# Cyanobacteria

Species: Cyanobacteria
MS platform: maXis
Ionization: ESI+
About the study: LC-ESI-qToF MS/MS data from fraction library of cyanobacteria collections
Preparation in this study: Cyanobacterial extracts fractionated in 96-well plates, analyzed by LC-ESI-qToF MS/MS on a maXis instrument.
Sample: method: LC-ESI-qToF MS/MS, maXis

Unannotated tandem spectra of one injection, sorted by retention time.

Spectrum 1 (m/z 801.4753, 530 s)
226.950:8 243.093:11 397.145:11 429.187:7 491.259:8 519.294:8 563.283:8 591.313:11 633.354:11 634.368:9 674.399:10 675.373:21 677.375:8 715.406:35 716.399:10 784.470:7 785.478:7 801.477:100

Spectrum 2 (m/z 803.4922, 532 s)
226.956:6 345.149:6 491.262:8 519.295:6 551.278:6 634.375:8 635.366:6 641.430:6 663.367:6 675.370:17 676.374:20 677.374:7 715.400:17 716.397:7 783.450:8 785.468:8 801.480:32 803.489:100

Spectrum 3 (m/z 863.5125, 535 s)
93.076:8 168.047:8 171.108:8 226.099:9 226.951:12 301.090:16 426.053:12 435.251:11 566.304:9 665.392:21 705.412:8 719.422:13 721.391:10 745.456:8 759.460:11 817.428:8 831.522:8 863.513:100

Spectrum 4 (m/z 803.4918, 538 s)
315.197:5 493.276:12 592.310:5 607.340:6 675.366:7 676.378:7 676.409:7 677.385:15 678.386:7 715.401:13 717.418:16 718.420:5 757.445:10 758.455:6 785.481:6 786.480:5 801.482:9 803.491:100

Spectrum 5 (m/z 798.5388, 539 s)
211.143:39 233.198:33 301.122:33 311.263:35 315.202:34 493.274:81 519.302:37 525.253:37 591.313:55 633.350:37 675.371:77 677.390:100 678.388:70 705.997:33 715.398:100 717.413:70 757.445:91 785.489:45

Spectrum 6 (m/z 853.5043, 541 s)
301.093:13 315.101:16 371.161:12 457.203:14 517.274:10 543.291:15 551.282:10 594.344:11 615.306:14 617.335:10 685.356:22 686.355:11 787.487:15 801.294:9 835.491:16 836.501:14 851.493:36 853.505:100

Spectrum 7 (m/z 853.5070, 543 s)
226.954:10 243.082:6 315.107:6 543.299:6 657.360:11 685.350:11 686.390:9 687.376:7 725.416:8 725.458:6 726.426:6 743.423:6 784.447:6 807.465:11 808.469:6 835.489:8 851.493:28 853.507:100

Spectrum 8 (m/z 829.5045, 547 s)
255.068:8 301.090:12 371.169:13 520.413:9 559.185:8 560.880:8 575.283:12 591.264:11 591.310:9 592.323:15 734.425:13 741.399:11 741.435:8 742.417:9 747.436:11 811.504:9 827.489:36 829.509:100

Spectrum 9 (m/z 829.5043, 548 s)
259.077:8 301.086:10 369.167:6 469.195:7 519.298:6 520.300:5 543.290:10 552.283:6 580.319:6 660.382:8 692.373:7 701.384:6 741.409:6 742.434:5 783.467:6 812.493:7 827.492:31 829.504:100

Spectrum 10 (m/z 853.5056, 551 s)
315.106:16 381.314:9 422.212:8 519.285:14 520.291:9 547.326:8 645.324:17 646.349:11 685.385:8 766.430:13 767.434:9 787.500:8 807.467:28 808.464:12 809.471:12 835.499:13 851.502:8 853.502:100

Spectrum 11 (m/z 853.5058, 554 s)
226.956:10 519.296:11 543.287:10 577.285:10 583.881:10 685.391:25 687.390:10 725.420:10 726.412:10 727.407:18 767.404:10 768.451:10 785.480:10 789.522:15 807.473:13 835.496:10 851.493:15 853.505:100

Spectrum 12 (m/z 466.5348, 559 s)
135.049:3 161.032:3 177.090:5 203.109:4 213.123:4 221.114:3 223.131:3 242.287:3 248.963:3 262.805:3 270.314:4 338.292:3 361.698:3 414.730:3 417.366:3 422.986:3 464.385:3 466.536:100

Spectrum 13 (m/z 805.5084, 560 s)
185.040:4 201.043:7 243.084:5 301.091:7 373.113:5 385.182:6 493.277:12 494.281:5 565.301:11 635.379:4 677.387:6 717.416:19 718.425:10 719.428:7 787.498:10 789.514:4 803.491:22 805.507:100

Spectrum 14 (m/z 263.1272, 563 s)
109.099:6 113.134:5 121.100:6 123.088:6 128.957:5 129.000:6 129.983:6 132.982:6 136.957:6 183.833:6 191.095:5 214.094:8 217.142:6 244.051:6 258.064:7 261.020:6 261.130:63 263.125:100

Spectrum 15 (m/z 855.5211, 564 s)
226.955:10 301.085:12 315.121:9 341.123:8 457.194:10 591.309:11 592.316:7 675.393:7 687.374:11 688.365:8 727.387:8 728.406:10 767.436:26 768.435:18 835.483:8 838.537:8 853.512:53 855.520:100

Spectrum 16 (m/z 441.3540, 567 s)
116.074:7 135.076:6 146.979:7 169.158:6 177.154:6 183.005:7 239.240:7 259.152:6 285.260:6 287.125:7 298.909:6 311.258:10 311.998:6 335.202:8 388.150:9 406.734:6 438.502:8 441.354:100

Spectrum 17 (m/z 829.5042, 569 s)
157.106:12 275.046:10 311.264:11 368.845:11 381.292:13 385.144:10 444.391:11 558.868:11 575.261:12 621.322:14 699.367:22 703.404:12 743.424:11 744.451:14 783.458:12 784.477:15 827.488:22 829.507:100

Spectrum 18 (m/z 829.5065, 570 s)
226.950:9 243.088:9 369.148:13 466.516:9 493.275:9 496.300:10 662.405:10 701.411:13 702.418:9 743.418:18 783.458:40 784.469:14 785.468:9 785.913:9 811.493:13 826.477:14 827.468:11 829.505:100

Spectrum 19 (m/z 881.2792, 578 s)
172.115:7 173.118:3 286.036:3 471.104:100 472.107:29 473.102:66 474.108:22 475.098:15 476.112:4 671.379:3 713.390:4 879.518:8

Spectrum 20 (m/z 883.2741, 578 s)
116.051:6 172.115:19 174.112:15 270.021:5 288.035:7 413.266:4 471.105:94 472.108:48 473.103:100 474.108:33 474.918:4 475.098:22 476.099:7 477.088:6 879.529:5 879.589:6 880.515:10 881.538:7

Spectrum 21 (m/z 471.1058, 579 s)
111.081:1 116.055:6 128.143:1 172.116:19 174.108:2 208.074:1 268.028:1 268.064:1 286.035:4 313.275:1 348.203:1 383.186:1 467.535:2 468.290:1 468.543:6 468.798:1 469.544:2 471.106:100

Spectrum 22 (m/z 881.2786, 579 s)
471.103:100 472.107:24 473.101:67 474.104:10 475.097:15 713.387:8 753.420:4 863.537:3 879.516:8

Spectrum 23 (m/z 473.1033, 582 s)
56.081:4 116.053:21 117.063:4 118.047:4 128.148:5 172.116:33 173.123:4 174.110:7 200.860:5 268.028:4 286.038:9 306.890:3 471.106:100 471.334:7 473.101:53

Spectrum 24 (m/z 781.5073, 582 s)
315.107:14 371.166:15 385.180:17 443.171:14 469.275:56 470.287:12 497.302:16 569.325:13 597.360:12 612.391:13 641.398:12 651.401:12 681.406:13 693.416:58 694.419:20 763.498:16 764.506:13 781.504:100

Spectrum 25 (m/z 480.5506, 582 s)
109.102:5 177.130:8 201.110:6 222.222:9 256.213:5 256.299:5 397.114:6 439.140:6 441.141:7 449.719:5 450.504:6 463.340:4 478.497:8 478.882:7 480.548:100

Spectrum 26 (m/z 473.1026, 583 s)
116.054:15 128.145:6 161.004:6 172.116:30 173.119:14 200.950:6 224.146:6 243.131:6 262.066:5 268.041:6 270.027:7 285.028:5 286.034:8 288.040:7 358.047:6 471.104:100 471.323:16 473.103:69

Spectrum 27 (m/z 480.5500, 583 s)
154.127:7 201.111:8 222.109:9 285.048:8 320.817:8 371.165:9 436.110:9 439.137:7 442.138:8 463.324:6 465.351:8 478.107:9 478.542:10 480.550:100

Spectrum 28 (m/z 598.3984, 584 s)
157.093:10 159.123:9 167.107:9 214.173:8 221.134:9 226.955:9 285.300:8 297.332:9 314.139:8 343.141:11 346.819:9 415.308:8 461.272:8 462.436:8 567.379:14 570.199:10 587.900:8 598.399:100

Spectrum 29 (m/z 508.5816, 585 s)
149.083:6 172.109:6 226.949:11 250.177:5 254.121:5 256.295:6 270.316:6 284.343:6 306.890:8 371.162:6 414.773:6 418.307:6 465.299:6 471.116:6 490.546:6 506.378:5 506.508:5 508.578:100

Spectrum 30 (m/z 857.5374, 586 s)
175.111:9 521.303:12 543.284:11 558.275:9 729.407:8 755.429:39 756.433:22 757.433:11 768.480:9 769.450:20 770.452:12 789.514:13 790.521:9 810.484:13 837.554:10 839.515:14 855.521:87 857.536:100
